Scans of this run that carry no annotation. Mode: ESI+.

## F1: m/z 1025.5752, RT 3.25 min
         m/z    rel. int.
     245.093            6
     296.179            2
     342.167            6
     355.147            3
     373.161            6
     374.164            2
     455.259           12
     456.264            2
     472.289            3
     486.264            4
     555.326            3
     583.324           32
     584.328           11
     653.405            7
     654.406            3
     682.394            4
     781.466           37
     782.469           17
     783.472            4
     810.412            2
     827.436          100
     828.439           49
     829.441           13
     830.445            2
    1025.577           42

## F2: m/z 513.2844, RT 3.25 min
         m/z    rel. int.
      70.011           10
      72.027            5
      83.994            5
      86.048            3
     101.026            3
     120.039           11
     126.015            4
     148.024            3
     171.117           27
     172.121            4
     173.096            3
     195.084            7
     199.080            3
     199.117           11
     209.066            7
     214.114            4
     217.109           11
     227.079            8
     233.140            4
     245.092          100
     246.096           14
     261.139            3
     314.172            3
     342.168           23
     343.171            5
     355.150            4
     358.200            9
     359.205            4
     427.263           13
     428.264            3
     455.259           30
     456.261            9
     458.270            3
     472.287           15
     473.291            5
     486.266            7

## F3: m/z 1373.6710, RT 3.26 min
         m/z    rel. int.
     212.076           10
     229.130           35
     230.133            3
     385.161            4
     440.244          100
     441.247           20
     442.248            4
     534.217           18
     535.218            5
     553.334           16
     601.262            7
     619.281            6
     647.306           15
     668.363            4
     706.305            5
     718.345            4
     755.397            5
     756.398            4
     803.314            5
     804.325            4
     821.336           28
     822.334            8
     898.399            5
     906.428           13
     907.427            6
     916.413           22
     917.413            8
     934.424           81
     935.429           41
     936.428           13
    1086.560            6
    1087.562            6
    1145.518           11
    1146.523            7
    1356.633            4
    1373.673           64

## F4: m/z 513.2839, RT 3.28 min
         m/z    rel. int.
      70.011            9
      72.028            5
      83.995            6
     101.025            4
     116.027            3
     120.039           13
     126.014            3
     129.063            3
     148.025            4
     167.084            4
     171.117           29
     172.120            6
     181.066            3
     195.085            6
     199.079            3
     199.117           11
     209.066            4
     217.107           14
     227.077            5
     233.140            4
     245.092          100
     246.096           14
     306.127            2
     342.168           24
     343.169            7
     358.201            7
     359.201            3
     375.229            4
     427.263           13
     428.265            4
     455.259           35
     456.264            8
     458.264            2
     472.285           11
     473.288            4
     486.267            4

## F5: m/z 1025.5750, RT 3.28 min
         m/z    rel. int.
     199.115            3
     245.092            6
     296.177            2
     342.168            8
     355.151            3
     356.136            3
     373.161            6
     455.259           11
     456.264            3
     472.283            5
     486.266            4
     540.317            2
     555.328            4
     583.323           41
     584.326           11
     653.405            8
     654.406            6
     682.395            4
     683.393            3
     730.379            3
     781.465           39
     782.468           17
     783.471            6
     827.435          100
     828.438           51
     829.443           16
     830.444            4
    1025.577           41

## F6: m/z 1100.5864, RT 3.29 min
         m/z    rel. int.
     217.108            5
     230.089           15
     245.106            6
     252.112            5
     263.117            5
     337.210           21
     338.211            2
     360.176            6
     365.205           34
     366.208            7
     399.191            6
     440.242            9
     497.271            2
     507.258            2
     577.305            5
     594.324          100
     595.327           31
     596.327            6
     604.314            4
     609.336           14
     610.340            6
     661.338            2
     741.395            3
     742.404            2
     838.448           36
     839.454           15
     840.459            5
     871.479           17
     872.481            8
     873.474            4
    1001.518            3
    1002.516            3
    1083.557            2
    1100.588           67

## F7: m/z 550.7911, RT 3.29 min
         m/z    rel. int.
      70.011            9
      86.048            2
     120.038            3
     129.063            3
     133.021            6
     136.038           18
     155.048           17
     181.066            3
     183.118           18
     211.120            3
     212.076            2
     213.060           14
     215.112            5
     217.107           15
     227.079            3
     229.132            9
     230.088          100
     231.092            8
     235.120           19
     236.123            3
     245.103           10
     252.114           15
     254.125            3
     263.121            6
     337.092            8
     337.209           33
     338.090            3
     338.213            7
     360.181            5
     365.207           26
     366.208            6
     399.193           12
     408.181            3
     440.244            2
     496.253            4
     512.286            3

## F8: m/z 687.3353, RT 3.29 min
         m/z    rel. int.
      70.011            7
      86.047            6
     110.025            4
     120.038           12
     167.048            3
     183.116            5
     184.077            3
     197.101            4
     211.116            6
     212.078           12
     212.114            4
     213.100            5
     217.057           14
     217.098            4
     223.130            7
     229.130          100
     230.133           13
     244.107            4
     251.128            8
     288.103            8
     310.129            4
     314.130            4
     331.149            6
     385.166            5
     412.189            4
     423.212            5
     428.207           14
     439.284           11
     440.244           14
     461.275            6
     516.205            4
     534.221           11
     647.300            4
     682.349            4
     684.386            5
     685.370           16

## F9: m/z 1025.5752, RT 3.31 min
         m/z    rel. int.
     120.037            2
     148.022            2
     199.113            5
     245.101            4
     296.181            2
     342.168            9
     343.172            3
     355.150            3
     359.195            2
     373.162            6
     427.265            4
     455.259           12
     456.261            5
     472.282            3
     486.266            4
     554.332            4
     555.330            4
     583.322           32
     584.326           11
     585.325            3
     653.404            9
     654.405            5
     682.395           10
     683.398            4
     730.382            3
     753.461            3
     781.463           29
     782.467           15
     783.475            5
     810.420            2
     827.434          100
     828.438           41
     829.441           10
     830.443            3
    1025.576           44

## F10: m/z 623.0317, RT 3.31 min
         m/z    rel. int.
     331.939            8
     351.945            5
     393.960           14
     413.968            9
     415.963           13
     455.981           11
     457.974            4
     475.989           19
     477.984           26
     540.003           76
     541.003           11
     558.014           31
     623.032          100

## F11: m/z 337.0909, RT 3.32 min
         m/z    rel. int.
      70.012           14
      83.012            5
      83.994            6
      84.030           19
     101.905           47
     110.027           97
     111.031            8
     116.943           10
     119.918           31
     120.039           13
     123.005            9
     129.062           24
     130.046           12
     137.932           16
     147.076           20
     155.058           14
     155.946           10
     163.004            8
     164.904            5
     168.079            6
     179.933           61
     182.920            5
     197.945          100
     199.943            5
     215.959           90
     217.108           11
     217.956            6
     226.104            5
     226.130            5
     231.102            6
     244.143           21
     248.127           10
     257.058            9
     266.139           12
     292.967           16
     337.093           13

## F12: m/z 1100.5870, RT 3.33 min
         m/z    rel. int.
     155.047            6
     204.062            4
     213.096            5
     217.115            8
     227.087            5
     229.129            6
     230.091           16
     245.106            4
     263.109            4
     337.212            8
     360.177            9
     365.206           31
     366.209           10
     399.191            6
     440.240           12
     441.252            4
     479.266            4
     507.249            7
     509.265            4
     527.280            5
     594.325          100
     595.325           32
     596.325            5
     609.340           15
     741.396            7
     828.424            5
     838.453           37
     839.458           18
     840.455            9
     852.485            5
     871.478           26
     872.476           13
    1100.584           74

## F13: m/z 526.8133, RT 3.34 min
         m/z    rel. int.
      70.011           11
      86.047           16
     110.027            3
     116.028            2
     120.040            3
     127.048            3
     143.081            6
     155.049            5
     156.045            2
     169.103            5
     171.080            5
     183.119            6
     217.102            2
     229.130          100
     230.134           18
     240.134            3
     254.129            2
     273.140            2
     313.676            6
     325.199            2
     325.699            2
     336.188            4
     339.224            3
     342.190            4
     362.713            2
     376.205            5
     398.736            2
     404.719            4
     410.239            3
     438.237            2
     441.758            5
     442.259            6
     470.267            4
     523.330            5
     524.335            3
     526.811            3

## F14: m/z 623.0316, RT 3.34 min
         m/z    rel. int.
     291.920            4
     331.938            6
     393.961           13
     413.967           11
     415.964           12
     455.980           13
     457.980            4
     475.987           16
     477.983           29
     540.002           76
     541.009            9
     558.015           26
     623.031          100

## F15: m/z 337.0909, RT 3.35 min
         m/z    rel. int.
      70.011           22
      83.994            6
      84.031           26
      98.928            7
     101.904           50
     107.006            5
     110.027           76
     111.032            6
     119.919           30
     120.039           19
     129.063           23
     130.046           13
     137.934            8
     147.077           24
     155.059            6
     179.932           62
     181.932            6
     184.079            7
     196.970            6
     197.946          100
     198.946            7
     199.940            8
     200.934           12
     215.959           85
     217.107            6
     226.102            5
     231.098            7
     244.144           31
     245.105            6
     249.112            7
     257.954            9
     261.140            5
     266.138            9
     274.958           11
     292.967           15
     337.091           25

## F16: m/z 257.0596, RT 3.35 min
         m/z    rel. int.
      84.028            4
      91.006            5
      95.002           25
      98.929          100
     101.905           75
     104.996            4
     107.004           24
     110.028            4
     116.944           61
     119.919           19
     121.023            6
     123.003           19
     132.919           15
     134.958           20
     135.006           12
     136.985           16
     137.932            9
     142.916            4
     150.932           11
     152.972           11
     155.946           14
     163.006           13
     164.908            6
     176.958           16
     179.932           15
     181.036            8
     182.977            5
     194.972           21
     197.947           16
     199.047           21
     200.933            5
     212.985            7
     215.960           14
     227.045            6
     237.031            6
     255.044           46

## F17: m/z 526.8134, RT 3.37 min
         m/z    rel. int.
      70.011           12
      86.047           11
     120.041            3
     129.064            3
     143.080            3
     155.046            7
     169.102            5
     171.082            3
     183.119            5
     188.112            2
     197.098            2
     217.108            4
     229.131          100
     230.134           14
     240.137            5
     268.148            2
     274.136            2
     313.679            6
     325.198            3
     327.675            4
     336.187            3
     339.194            3
     342.188            5
     342.693            3
     353.218            3
     376.212            6
     390.719            2
     398.735            4
     399.244            3
     404.723            3
     410.240            5
     413.221            3
     441.758           10
     442.255            4
     470.769            2
     523.336            5

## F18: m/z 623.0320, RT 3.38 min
         m/z    rel. int.
     289.924            5
     291.921            4
     331.940            9
     351.947            7
     353.942            4
     393.959           15
     413.970           11
     415.964           12
     455.981           13
     457.976            5
     475.988           16
     477.982           30
     478.984            4
     540.003           76
     541.005           11
     558.013           27
     623.031          100

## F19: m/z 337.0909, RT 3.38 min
         m/z    rel. int.
      70.011           13
      83.994            4
      84.031           14
      98.929           17
     101.904           55
     110.027           60
     111.033            4
     116.028            5
     116.942            6
     119.918           25
     120.038           10
     129.062           15
     130.046           13
     134.958            4
     137.933            5
     139.086            5
     147.076           15
     155.058            7
     155.947           13
     164.909            5
     179.934           51
     182.920           10
     184.078            6
     194.970            7
     197.946          100
     198.949            8
     215.959           94
     217.112            6
     217.959            7
     244.143           26
     248.130            4
     257.956            8
     266.137            5
     274.953            7
     292.967           12
     337.093           18

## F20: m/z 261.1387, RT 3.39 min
         m/z    rel. int.
      70.012            4
      71.899            5
      84.031            4
      98.929          100
      99.934            4
     100.959            4
     101.904           25
     104.946            7
     105.028            4
     110.027            6
     112.992            4
     116.944           42
     118.948            6
     120.039           32
     129.062            4
     134.958           28
     137.934            5
     138.980            3
     152.972           10
     155.947            6
     156.995            6
     157.979            4
     158.965            7
     158.996            4
     167.953            9
     176.979            7
     182.977           33
     185.964           29
     188.114           12
     194.990            5
     197.949            8
     200.990           28

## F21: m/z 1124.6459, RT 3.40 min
         m/z    rel. int.
     199.117            3
     296.179            2
     342.167           10
     343.170            2
     344.169           10
     454.223            4
     455.258           11
     456.263            3
     472.235           11
     472.289            3
     473.235            2
     486.265            2
     555.329            3
     583.324           40
     584.325           11
     585.326            4
     653.406            8
     654.406            3
     682.396            6
     753.473            3
     781.466           48
     782.468           21
     783.470            7
     827.434            4
     828.434            3
     829.453            2
     880.534            2
     909.481            3
     926.506          100
     927.508           55
     928.513           15
     929.507            3
    1124.647           57

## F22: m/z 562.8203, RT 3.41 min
         m/z    rel. int.
      70.011           23
      83.995           10
      86.047            9
     118.044           12
     120.040           17
     171.117           71
     172.121           10
     195.085            7
     199.080           45
     199.117           37
     200.120            8
     209.066            8
     217.108           12
     227.077           61
     228.082           12
     229.094           24
     242.126            7
     245.102           30
     246.109            8
     292.149           24
     326.158           15
     342.170           52
     343.169            8
     344.169          100
     345.173           15
     358.201           12
     359.202            7
     375.230           10
     427.265           18
     455.259           57
     456.260           14
     472.287           30
     473.289            7
     486.268           19
     487.268            7
     555.328           17

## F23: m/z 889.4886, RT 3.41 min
         m/z    rel. int.
     136.037            2
     155.048            2
     217.106            9
     229.130           25
     230.134            4
     235.120            4
     245.107           11
     263.119           10
     286.159           11
     360.179            9
     361.182            2
     383.218          100
     384.221           24
     385.225            3
     399.192            5
     480.263            2
     507.256            4
     530.295            5
     604.312            2
     627.350           38
     628.352           14
     629.357            3
     661.337            3
     790.419            4
     889.487           20

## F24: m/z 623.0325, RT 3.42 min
         m/z    rel. int.
     287.929            4
     289.925            6
     331.940           11
     351.949            6
     393.960           17
     413.967            9
     415.963           11
     455.980           18
     457.975            5
     475.988           18
     477.984           34
     540.002           84
     541.007           11
     558.013           31
     559.019            6
     623.032          100

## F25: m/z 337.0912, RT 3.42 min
         m/z    rel. int.
      70.010           22
      84.031           16
      96.033            8
      98.930            8
     101.904           68
     110.028           90
     111.032            5
     116.945            6
     119.919           26
     120.040           13
     129.063           26
     130.046           14
     131.029            5
     137.932           10
     147.077           24
     155.945           10
     164.908            6
     179.932           77
     182.076            8
     184.081            5
     197.947          100
     198.950           10
     199.943           11
     215.959           99
     217.112            8
     217.957           10
     226.133            6
     227.113            5
     231.103            4
     244.141           27
     249.109            7
     274.954           11
     292.970           16
     296.141            9
     313.171            5
     337.091           23

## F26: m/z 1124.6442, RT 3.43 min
         m/z    rel. int.
     120.039            3
     199.115            3
     342.168           13
     343.169            3
     344.167           12
     359.199            3
     427.266            3
     454.225            4
     455.205            3
     455.258           14
     456.264            3
     472.236           11
     472.287            4
     473.244            2
     486.268            4
     555.327            3
     583.322           44
     584.322           15
     585.328            5
     653.403           12
     654.406            4
     682.393            4
     753.461            3
     781.464           53
     782.469           23
     783.473            9
     827.436            6
     828.435            3
     829.464            3
     880.536            2
     909.485            3
     926.504          100
     927.509           51
     928.514           15
     929.518            3
    1124.645           47

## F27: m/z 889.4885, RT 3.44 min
         m/z    rel. int.
      70.011            2
     155.046            5
     217.109            8
     229.131           26
     230.135            2
     235.121            5
     245.106           12
     246.110            2
     263.118            8
     264.126            2
     286.158           11
     337.209            2
     360.178            7
     365.210            4
     383.219          100
     384.222           21
     385.225            3
     399.193            6
     479.255            3
     507.258            4
     530.293            6
     531.300            3
     627.350           40
     628.353           16
     629.356            3
     661.334            4
     790.421            5
     889.489           18

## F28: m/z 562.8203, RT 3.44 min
         m/z    rel. int.
      70.011           37
      72.028           20
      86.047           14
     118.044           30
     120.040           28
     126.016           11
     129.026           11
     129.062           13
     155.048           11
     171.043           10
     171.117          100
     195.085           10
     199.079           62
     199.116           43
     217.105           18
     227.077           75
     229.094           25
     245.103           54
     247.104           16
     261.140           10
     292.149           27
     326.154           19
     337.092           19
     340.682           10
     342.167           50
     343.173           13
     344.168          100
     345.173           28
     358.200           19
     427.263           28
     455.258           72
     456.258           22
     472.284           36
     473.285           16
     486.264           16
     555.330           35

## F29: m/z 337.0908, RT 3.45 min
         m/z    rel. int.
      70.012           13
      84.031           23
      98.929            8
     101.904           61
     110.027           67
     111.029            6
     116.944            8
     119.918           26
     120.039           17
     129.062           19
     130.046           15
     134.959           10
     137.932           13
     139.087            6
     147.076           22
     155.947            7
     168.081            4
     179.933           73
     181.929            7
     195.048            4
     197.946          100
     199.942            5
     200.934            6
     215.958           90
     217.112            6
     226.109            5
     231.099            6
     244.144           34
     248.130            8
     256.946            6
     257.958            6
     266.138            7
     274.955           10
     292.968           22
     313.170            5
     337.091           33

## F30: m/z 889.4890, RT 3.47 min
         m/z    rel. int.
      70.011            3
     217.108           11
     229.130           27
     235.121            5
     244.108            2
     245.105           11
     263.119           12
     286.158           12
     360.181            9
     365.203            4
     383.218          100
     384.220           22
     385.217            2
     399.193            7
     400.202            2
     408.183            2
     479.261            2
     530.300            5
     531.299            3
     605.321            2
     627.350           38
     628.358           11
     629.352            3
     661.342            3
     790.419            5
     791.423            2
     889.490           19

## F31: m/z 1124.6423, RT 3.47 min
         m/z    rel. int.
     199.123            3
     230.090            3
     247.111            3
     342.168           11
     344.167            6
     345.174            4
     359.192            4
     427.259            3
     454.226            5
     455.218            3
     455.263           13
     457.269            3
     472.237            6
     472.278            3
     486.266            3
     555.345            3
     583.322           28
     584.325           12
     585.335            4
     594.330            3
     653.401            9
     654.407            4
     684.442            3
     753.497            3
     781.462           44
     782.469           14
     783.475            6
     827.439            6
     828.460            6
     909.473            2
     926.506          100
     927.506           38
     928.514           15
     929.526            3
    1026.576            3
    1124.643           45

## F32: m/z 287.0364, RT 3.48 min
         m/z    rel. int.
      84.032            3
     110.027           13
     112.041            3
     129.064            3
     135.003            5
     136.985            4
     152.909            3
     152.952            3
     152.983            8
     156.043            6
     169.071            3
     179.002            3
     211.119            3
     287.037          100

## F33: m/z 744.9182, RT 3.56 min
         m/z    rel. int.
      70.012           14
      86.046            4
     147.076            4
     155.058            5
     169.101           36
     170.102            9
     197.099            8
     229.130          100
     230.088            4
     230.136            9
     245.095            6
     310.121            6
     338.122           24
     339.124            4
     367.222            7
     377.232            4
     409.199           47
     410.201           10
     411.206            4
     437.198           73
     438.202           14
     441.758            4
     461.768            6
     470.273            5
     510.805            4
     522.285            4
     550.288           16
     607.303            5
     624.881            9
     625.368            4
     625.887            9
     683.393            6
     686.391           15
     687.407            5
     711.405            6
     742.455            4

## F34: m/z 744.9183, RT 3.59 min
         m/z    rel. int.
      70.010            6
      86.047            6
     110.032            4
     115.042            4
     169.100           45
     170.102            4
     197.101           10
     198.102            4
     199.081            5
     211.119            5
     217.095            6
     227.083            4
     229.130          100
     310.195            8
     338.118           42
     339.123           11
     341.178            5
     344.166            4
     367.226            4
     409.200           32
     410.204           17
     410.239            7
     437.194           61
     438.203           15
     441.747            4
     510.802            4
     522.286            5
     527.345            4
     530.291            6
     550.282           23
     551.294            7
     607.306            9
     624.889           10
     625.376            7
     683.400            8
     686.400           11

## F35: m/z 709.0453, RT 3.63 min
         m/z    rel. int.
      70.012           20
      86.046            6
     120.039            4
     126.016            7
     141.062           11
     155.082           20
     171.046            4
     173.058            4
     183.084           13
     183.117           15
     195.082            5
     200.112          100
     201.115           18
     211.117           15
     228.110           19
     230.087            9
     245.088           15
     312.174            4
     337.089            4
     344.169            6
     365.193            4
     453.239            4
     464.877            5
     537.298            4
     600.984            6
     601.308            5
     630.327            4
     632.999           14
     633.332           27
     633.675           27
     634.020            6
     638.362            5

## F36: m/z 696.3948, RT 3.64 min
         m/z    rel. int.
      70.011            3
     120.043            6
     129.065            5
     136.936            3
     141.066            5
     155.083            6
     169.099            4
     197.098            7
     200.110           42
     217.109            5
     228.110           11
     233.141            4
     245.092          100
     246.093            6
     314.168            5
     332.145            3
     340.147            3
     342.169           15
     355.150            7
     360.177            8
     368.195            5
     388.158            4
     391.224            4
     409.233            3
     418.236            5
     428.206            4
     446.225            3
     455.260           11
     456.262            7
     472.286            9
     516.802            5
     555.331            8
     583.321           32
     584.329           16
     611.353            4
     638.345            7

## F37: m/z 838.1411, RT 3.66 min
         m/z    rel. int.
     101.024            3
     226.094            7
     230.091            5
     244.106            5
     245.090          100
     246.097           13
     247.091            3
     296.180            8
     314.174            3
     340.147            7
     342.166            8
     343.172            4
     355.150            6
     356.131            3
     373.153            5
     395.254            4
     453.236           14
     455.256           12
     456.261            4
     472.289            4
     523.253            3
     540.274            6
     554.339            4
     555.325            5
     583.323           36
     584.327           12
     585.333            4
     635.351            7
     636.347            7
     638.356           11
     639.349            4
     653.365           17
     654.368            8
     682.390            4
     827.438           14
     828.439            7

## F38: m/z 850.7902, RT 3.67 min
         m/z    rel. int.
      86.045            7
     101.027            5
     173.095           30
     198.092            8
     200.110            6
     201.095            6
     226.094           38
     227.079            5
     230.089            9
     242.128            5
     245.090          100
     308.183            5
     340.146           30
     341.147            9
     344.167            5
     373.156            8
     409.204            5
     409.237            5
     425.243           23
     426.227            6
     436.212            6
     453.238           37
     523.267            5
     540.273            7
     583.331            5
     584.340            5
     633.657            6
     635.363            5
     653.369           15
     654.364            6
     778.403            7
     783.758            8
     784.089           10
     784.747           12
     785.094            8
     785.411            5

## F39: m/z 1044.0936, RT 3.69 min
         m/z    rel. int.
      70.012            3
     148.025            2
     200.110            4
     209.068            4
     228.109            3
     245.091          100
     246.095           12
     308.179            4
     342.167            7
     355.147            4
     356.128            2
     360.175            2
     373.157            6
     410.240            4
     427.255            4
     455.263           13
     472.286            5
     486.272            2
     555.331            4
     565.327            2
     583.324           21
     584.328           11
     638.345            4
     682.395            3
     764.436            3
     827.436           37
     828.434           19
     829.445            2
     848.453            2
     865.479            5
     866.478            3
     926.502            3
    1032.619            7
    1033.615            6

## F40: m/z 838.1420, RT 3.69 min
         m/z    rel. int.
     197.099            4
     226.090            4
     228.115            5
     245.090          100
     246.101           13
     312.153            4
     342.173            6
     344.170            5
     355.143            6
     357.170            6
     373.159            7
     375.222            6
     416.042            4
     427.260            5
     453.234           19
     455.258            9
     523.256            5
     537.302            8
     538.297            5
     540.274            5
     545.792            4
     583.321           26
     584.321           14
     610.360            5
     635.350            6
     638.352           11
     639.349            4
     653.363           10
     760.436            4
     827.425           10
     828.441            6

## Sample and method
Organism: Bacteroides thetaiotaomicron
Instrument: impact HD
Sample: extract: 50% methanol-water; treatment: chemical mixture; strain: VPI-5482; time: 48 h; setting: anaerobic; medium: diluted BHI
Title: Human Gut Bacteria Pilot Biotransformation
